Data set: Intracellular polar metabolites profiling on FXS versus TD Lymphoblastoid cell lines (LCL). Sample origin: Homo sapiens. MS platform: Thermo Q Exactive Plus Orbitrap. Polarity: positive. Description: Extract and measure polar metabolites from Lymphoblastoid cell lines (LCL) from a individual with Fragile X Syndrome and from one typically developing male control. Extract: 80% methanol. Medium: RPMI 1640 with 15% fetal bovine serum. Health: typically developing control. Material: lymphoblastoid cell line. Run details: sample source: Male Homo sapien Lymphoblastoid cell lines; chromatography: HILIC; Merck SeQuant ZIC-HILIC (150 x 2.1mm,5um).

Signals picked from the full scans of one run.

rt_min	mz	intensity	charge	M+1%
5.84	392.287	3.9e4	-	-
5.84	257.153	3.0e4	-	-
5.84	394.352	2.5e4	-	-
5.86	186.076	6.0e4	-	-
5.86	147.984	5.0e4	-	-
5.86	232.191	4.1e4	-	-
5.86	72.045	3.9e4	-	-
5.86	146.154	3.8e4	-	-
5.86	149.071	3.6e4	-	-
5.86	171.138	3.6e4	-	-
5.86	119.126	3.0e4	-	-
5.89	201.087	1.6e5	-	-
5.89	100.051	7.7e4	-	-
5.89	207.998	3.2e4	-	-
5.91	192.024	3.0e5	-	-
5.91	148.060	8.5e4	-	-
5.91	106.050	7.7e4	-	-
5.91	403.112	6.5e4	-	-
5.91	361.059	4.4e4	-	-
5.91	232.017	4.3e4	-	-
5.91	284.295	2.8e4	-	-
5.93	134.118	1.5e5	-	-
5.93	121.040	4.6e4	-	-
5.93	232.004	3.6e4	-	-
5.93	285.181	2.1e4	-	-
5.96	178.086	1.8e5	-	-
5.96	138.055	1.7e5	-	-
5.96	129.066	9.5e4	-	-
5.96	258.108	7.9e4	-	-
5.96	104.104	6.6e4	-	-
5.96	477.162	3.9e4	-	-
5.96	181.026	3.2e4	-	-
5.96	121.101	2.3e4	-	-
5.98	204.087	9.0e4	-	-
5.98	244.079	8.8e4	-	-
5.98	186.008	5.4e4	-	-
5.98	163.133	2.9e4	-	-
5.98	81.070	2.5e4	-	-
6.01	112.051	3.2e5	-	-
6.01	244.093	1.7e5	-	-
